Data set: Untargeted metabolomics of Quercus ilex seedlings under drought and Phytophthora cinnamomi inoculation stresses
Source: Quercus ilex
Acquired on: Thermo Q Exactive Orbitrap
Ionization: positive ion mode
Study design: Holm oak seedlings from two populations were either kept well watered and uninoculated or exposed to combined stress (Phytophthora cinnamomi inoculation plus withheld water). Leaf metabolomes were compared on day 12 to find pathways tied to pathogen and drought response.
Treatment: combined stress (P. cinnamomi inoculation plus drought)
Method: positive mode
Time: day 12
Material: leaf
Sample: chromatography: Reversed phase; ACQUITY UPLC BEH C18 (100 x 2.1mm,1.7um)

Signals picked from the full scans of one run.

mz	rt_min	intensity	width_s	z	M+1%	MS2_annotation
119.0187	0.39	8.5e8	4	1	5
125.0387	0.39	1.0e7	4	-	-
149.0024	0.39	9.8e6	4	-	-
84.9595	0.40	1.0e8	4	-	-
123.0136	0.40	9.7e7	3	1	14
119.0188	0.41	1.8e9	2	1	2
133.0344	0.41	9.6e8	2	1	3
105.0031	0.41	8.2e8	3	1	1
101.0082	0.41	7.8e8	3	1	2
86.9926	0.41	3.5e8	3	1	12
128.0191	0.41	3.4e8	4	1	3
142.0348	0.41	2.6e8	3	1	4
232.9991	0.41	2.5e8	3	1	22
120.0196	0.41	2.4e8	3	1	9
147.0137	0.41	2.1e8	3	1	3
218.9834	0.41	2.0e8	3	1	24
110.0086	0.41	1.8e8	3	1	3
116.9858	0.41	1.8e8	3	1	2
137.0293	0.41	1.7e8	3	1	2
102.9701	0.41	1.7e8	3	1	1
132.9980	0.41	1.6e8	4	1	2
134.0352	0.41	1.2e8	4	1	10
106.0039	0.41	1.1e8	4	1	9
102.0090	0.41	9.4e7	3	1	8
151.0449	0.41	7.4e7	4	1	3
214.9883	0.41	7.3e7	3	1	24
247.0146	0.41	7.2e7	3	1	26
120.9806	0.41	6.5e7	4	-	-
200.9728	0.41	6.5e7	3	1	25
165.0242	0.41	5.9e7	4	1	13
151.0085	0.41	4.8e7	4	1	14
216.9503	0.41	4.7e7	3	1	13
114.9874	0.41	4.4e7	3	1	15
129.0198	0.41	4.3e7	3	1	7
125.9860	0.41	3.8e7	3	1	4
148.9755	0.41	3.8e7	3	-	-
130.9650	0.41	3.7e7	3	-	-
143.0355	0.41	3.3e7	3	1	10
230.9660	0.41	2.8e7	3	-	-
91.0238	0.41	2.5e7	4	1	11
148.0144	0.41	2.5e7	4	1	13
162.9911	0.41	2.4e7	3	-	-
111.0093	0.41	2.4e7	3	-	-
161.0292	0.41	2.4e7	4	1	3
138.0301	0.41	2.2e7	3	-	-
133.9988	0.41	2.1e7	4	-	-
131.9611	0.41	1.9e7	3	-	-
241.9992	0.41	1.9e7	3	-	-
146.0296	0.41	1.9e7	4	1	11
179.0397	0.41	1.9e7	4	1	10
156.0139	0.41	1.6e7	3	1	9
151.0350	0.41	1.6e7	3	1	12
165.0605	0.41	1.6e7	4	1	12
182.9620	0.41	1.5e7	3	1	21
143.9966	0.41	1.5e7	3	-	-
234.9609	0.41	1.4e7	3	-	-
140.9614	0.41	1.3e7	4	-	-
149.9717	0.41	1.3e7	3	-	-
248.9764	0.41	1.3e7	3	-	-
286.9582	0.41	1.2e7	3	-	-
152.0457	0.41	1.2e7	3	-	-
160.0452	0.41	1.2e7	3	-	-
100.0242	0.41	1.1e7	3	1	14
114.0398	0.41	1.0e7	3	-	-
198.9396	0.41	1.0e7	3	1	9
147.1126	0.42	3.0e7	2	-	-
104.1068	0.46	1.9e9	2	1	6
219.0264	0.46	4.7e8	2	-	-
175.1187	0.46	3.5e8	4	1	7	Arginine, C6H14N4O2 [M+H]+
203.0315	0.46	3.2e8	2	1	6
187.0575	0.46	2.8e8	2	-	-
337.1712	0.46	9.9e6	2	-	-
133.0606	0.47	4.4e8	3	1	5
203.0524	0.47	3.5e8	3	1	6
147.0762	0.47	2.3e8	3	1	5	Glutamine, C5H10N2O3 [M+H]+
130.0497	0.47	2.3e8	2	1	5
120.0653	0.47	1.1e8	2	1	4	C4H10NO3+
329.1437	0.47	8.1e7	2	-	-
134.0445	0.47	6.6e7	2	-	-
381.0788	0.47	6.2e7	3	-	-
295.1133	0.47	5.8e7	2	1	10
261.0366	0.47	4.7e7	3	-	-
198.0969	0.47	3.8e7	3	1	8
383.1153	0.47	3.1e7	4	-	-
365.1047	0.47	2.8e7	2	-	-
90.0548	0.47	2.7e7	3	-	-
102.0548	0.47	2.6e7	2	-	-
149.0635	0.47	2.6e7	2	-	-
309.1288	0.47	2.6e7	2	-	-
189.1342	0.47	2.5e7	2	-	-
176.1026	0.47	2.2e7	2	-	-
349.1100	0.47	2.2e7	2	-	-
106.0496	0.47	2.2e7	2	-	-
233.0628	0.47	1.9e7	2	-	-
87.0551	0.47	1.7e7	3	-	-
84.0442	0.47	1.5e7	2	-	-
156.0765	0.47	1.5e7	4	-	-
279.0472	0.47	1.5e7	2	-	-
181.0703	0.47	1.3e7	3	-	-
132.0653	0.47	1.1e7	2	-	-
